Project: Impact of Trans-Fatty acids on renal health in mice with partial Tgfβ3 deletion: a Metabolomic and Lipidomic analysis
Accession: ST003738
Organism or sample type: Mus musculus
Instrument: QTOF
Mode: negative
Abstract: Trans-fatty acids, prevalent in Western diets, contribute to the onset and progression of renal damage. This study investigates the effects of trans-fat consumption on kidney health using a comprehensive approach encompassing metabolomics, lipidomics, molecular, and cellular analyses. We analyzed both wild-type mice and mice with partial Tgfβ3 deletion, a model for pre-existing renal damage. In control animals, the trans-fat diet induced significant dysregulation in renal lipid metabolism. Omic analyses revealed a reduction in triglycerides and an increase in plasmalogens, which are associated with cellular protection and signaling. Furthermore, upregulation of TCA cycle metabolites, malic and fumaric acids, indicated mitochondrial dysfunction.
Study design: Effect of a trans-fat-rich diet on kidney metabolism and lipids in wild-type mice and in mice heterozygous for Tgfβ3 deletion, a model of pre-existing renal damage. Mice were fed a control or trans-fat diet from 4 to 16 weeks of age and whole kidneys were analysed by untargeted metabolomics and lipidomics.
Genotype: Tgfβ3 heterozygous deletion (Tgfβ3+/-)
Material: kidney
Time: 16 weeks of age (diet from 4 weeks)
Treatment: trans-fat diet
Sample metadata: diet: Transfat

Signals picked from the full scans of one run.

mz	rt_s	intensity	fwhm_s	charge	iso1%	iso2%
496.269	167	7.6e3	19	1	27	6
321.211	168	5.2e3	8	1	20	-
590.346	169	5.0e3	13	1	34	-
526.294	170	1.0e4	7	1	33	-
478.295	178	7.5e4	13	1	23	-
281.249	178	4.3e3	16	1	20	-
685.402	183	1.8e4	7	1	32	10
506.325	185	5.8e3	19	1	32	-
566.347	186	3.7e4	18	1	30	7
423.253	189	4.2e3	14	1	30	-
522.284	191	1.8e4	23	1	28	-
436.284	192	1.7e4	8	1	23	-
180.974	192	9.5e3	637	-	-	-
432.279	200	1.0e4	9	1	24	10
599.321	202	2.9e4	10	1	29	8
526.352	209	8.7e3	18	1	33	6
480.310	210	1.4e4	10	1	28	6
178.978	211	5.8e3	773	-	-	-
462.299	214	2.3e4	18	1	25	-
806.216	216	1.2e4	16	1	63	20
500.208	220	1.0e4	8	-	-	-
255.011	223	5.3e3	482	-	-	-
327.233	229	2.0e4	8	1	23	-
283.264	229	5.5e3	13	-	-	-
548.297	229	4.9e3	9	1	31	-
480.311	230	1.0e5	9	1	24	4
552.367	232	4.3e3	23	1	34	-
500.208	233	9.9e3	9	1	29	9
439.209	233	4.8e3	9	1	26	45
303.233	234	5.0e4	8	1	21	3
480.182	234	4.6e3	9	1	26	-
449.163	234	4.3e3	8	1	25	-
279.233	235	4.5e3	10	1	24	-
508.341	239	9.9e3	17	1	28	-
437.268	240	6.0e3	24	-	-	-
568.363	241	7.6e4	16	1	29	6
524.300	243	5.2e4	25	1	28	-
252.997	252	4.6e3	166	1	14	-
206.988	253	4.4e3	17	-	-	-
419.257	259	6.5e3	13	1	24	-
432.182	264	4.9e3	10	1	26	-
391.209	265	6.7e3	10	1	25	-
417.208	265	5.8e3	10	1	24	-
255.233	265	5.0e3	10	1	20	-
446.162	265	4.5e3	10	1	23	-
451.284	276	4.4e3	19	1	25	-
464.315	279	1.4e4	11	1	27	-
329.249	281	1.2e4	9	1	32	4
206.988	286	4.2e3	26	-	-	-
417.224	295	5.6e3	12	1	26	-
458.198	295	4.7e3	9	1	28	-
443.224	295	4.3e3	12	1	24	-
472.178	295	4.1e3	9	1	29	-
427.179	295	4.1e3	20	1	29	-
281.249	296	9.4e3	11	1	22	-
502.224	300	1.4e4	10	1	28	8
473.273	300	5.5e3	7	1	29	-
492.195	300	5.5e3	10	1	34	35
325.275	331	6.2e3	12	1	28	-
465.306	332	1.5e5	11	1	27	7
533.292	332	6.2e3	12	1	33	13
460.213	376	4.2e3	11	1	26	-
283.264	377	5.4e3	14	-	-	-
419.240	377	4.6e3	11	1	22	-
224.965	430	4.4e3	389	-	-	-
532.022	432	5.0e3	457	-	-	-
294.994	443	5.0e3	466	-	-	-
206.988	454	4.5e3	10	-	-	-
281.010	462	8.7e3	461	-	-	-
264.966	464	4.3e3	464	-	-	-
206.988	476	4.3e3	7	-	-	-
355.029	479	1.2e4	458	-	-	-
220.976	490	4.2e3	481	-	-	-
130.966	494	8.0e3	671	-	-	-
458.003	513	8.0e3	460	-	-	-
383.983	528	2.5e4	463	-	-	-
373.954	533	9.7e3	255	1	26	-
328.956	540	4.4e3	184	-	-	-
338.984	541	6.2e3	473	1	38	-
375.951	542	4.5e3	183	-	-	-
384.984	544	7.0e3	468	-	-	-
948.989	559	4.7e3	5	2	108	-
174.956	565	1.3e4	493	-	-	-
102.949	565	9.7e3	734	1	6	-
519.327	565	9.5e3	12	1	30	-
118.993	565	4.4e3	525	-	-	-
547.323	566	8.7e4	12	1	32	6
566.247	566	4.4e4	13	1	33	33
521.324	566	4.2e4	11	1	29	6
556.218	566	2.4e4	18	-	-	-
206.974	566	1.4e4	708	1	8	-
162.983	566	1.1e4	577	1	7	-
91.912	566	1.1e4	21	-	-	-
887.671	566	9.8e3	9	1	59	24
146.939	566	9.5e3	452	1	6	-
533.343	566	7.7e3	13	1	41	8
576.276	567	1.0e4	12	1	41	9
134.988	567	6.3e3	625	-	-	-
135.902	567	4.2e3	20	-	-	-
558.216	568	1.6e4	19	1	32	19
994.936	569	9.7e3	140	1	24	-
557.221	569	8.0e3	18	-	-	-
190.929	570	6.5e3	583	-	-	-
776.500	601	5.6e4	15	1	43	15
355.029	601	1.1e4	159	-	-	-
329.030	605	4.5e3	162	1	28	-
904.600	611	1.7e4	14	1	51	18
794.509	645	5.9e3	14	1	45	24
281.010	647	7.8e3	163	1	20	-
719.534	652	5.8e3	23	1	43	16
922.610	653	1.1e4	13	1	51	19
876.604	653	4.3e3	13	1	50	20
1068.668	667	1.6e4	12	1	55	21
778.516	678	6.9e4	13	1	43	16
813.537	681	8.8e3	32	-	-	-
685.529	681	4.9e3	33	-	-	-
745.552	682	1.3e5	28	1	40	9
906.616	683	2.4e4	13	1	47	15
814.541	685	4.2e3	31	-	-	-
294.994	689	5.4e3	247	-	-	-
769.502	696	6.1e3	52	1	47	-
458.003	703	8.9e3	243	-	-	-
733.550	704	8.3e3	22	1	45	14
127.870	705	4.7e3	167	-	-	-
254.937	706	4.3e3	167	-	-	-
375.951	708	4.7e3	156	-	-	-
373.954	717	1.0e4	154	1	29	-
328.956	727	4.4e3	156	1	30	-
744.563	728	1.1e4	13	-	-	-
116.929	731	7.4e3	1047	-	-	-
580.495	733	5.3e4	14	1	35	8
679.412	733	8.0e3	23	-	-	-
383.983	739	2.8e4	249	-	-	-
220.976	741	4.4e3	257	-	-	-
774.529	742	7.8e3	55	-	-	-
883.539	746	1.2e4	34	-	-	-
878.514	746	7.0e3	27	1	50	16
807.504	746	4.9e3	29	-	-	-
815.554	747	5.4e4	25	1	45	12
892.489	747	1.2e4	26	-	-	-
737.534	747	6.4e3	33	1	48	41
747.569	748	9.8e5	24	1	45	9
877.523	748	5.7e3	25	-	-	-
687.545	749	2.7e4	24	1	41	10
893.493	749	1.2e4	25	1	38	35
799.532	749	7.2e3	26	-	-	-
884.543	749	5.4e3	30	-	-	-
828.095	749	4.5e3	232	1	79	59
819.515	756	7.0e3	39	-	-	-
264.966	758	4.9e3	257	-	-	-
606.039	759	4.5e3	249	-	-	-
795.517	762	5.1e3	37	1	50	-
760.492	765	6.7e3	24	1	44	-
532.021	765	5.8e3	246	-	-	-
771.518	767	1.4e4	42	1	50	-
384.984	767	7.8e3	246	-	-	-
881.518	770	1.1e4	17	1	48	-
712.492	771	6.2e3	33	1	48	18
736.492	773	1.6e4	27	1	47	-
750.530	773	1.2e4	31	1	43	-
309.964	773	8.9e3	256	-	-	-
833.518	777	1.6e4	21	1	48	16
848.544	778	1.1e4	30	1	54	-
857.519	781	6.3e4	15	1	45	13
841.523	783	4.9e3	20	1	58	-
719.487	787	9.9e3	27	1	39	-
385.981	787	4.8e3	244	-	-	-
824.544	789	1.6e4	28	1	51	-
801.548	791	1.5e4	33	-	-	-
338.984	793	6.7e3	251	-	-	-
800.545	794	3.3e4	32	-	-	-
786.508	796	2.0e4	22	1	49	-
750.582	798	1.1e4	17	1	24	-
99.926	798	9.7e3	1445	-	-	-
808.549	798	8.9e3	26	-	-	-
875.563	799	1.1e4	26	-	-	-
688.492	799	4.6e3	27	-	-	-
125.873	800	7.2e3	73	-	-	-
773.581	801	1.7e4	23	1	46	12
874.560	802	2.0e4	26	-	-	-
536.505	806	9.3e3	12	1	37	-
582.512	807	1.9e5	11	1	34	7
681.428	807	3.6e4	12	1	36	10
671.399	807	1.5e4	12	1	43	37
599.500	807	9.0e3	12	1	38	12
572.482	807	8.8e3	12	1	41	37
650.498	807	7.6e3	12	1	35	-
664.448	807	6.5e3	12	-	-	-
809.522	808	1.6e4	18	1	50	16
666.446	809	4.5e3	12	1	54	-
769.502	815	4.5e3	25	-	-	-
844.532	816	1.0e4	23	1	51	17
745.503	817	2.4e4	23	1	42	15
776.547	818	1.8e5	21	1	40	10
859.534	819	1.9e4	17	1	49	15
830.495	822	8.5e3	33	1	53	-
903.114	822	4.5e3	123	-	-	-
762.509	823	1.2e5	13	1	43	12
760.549	823	6.3e3	22	-	-	-
821.534	823	4.6e3	19	-	-	-
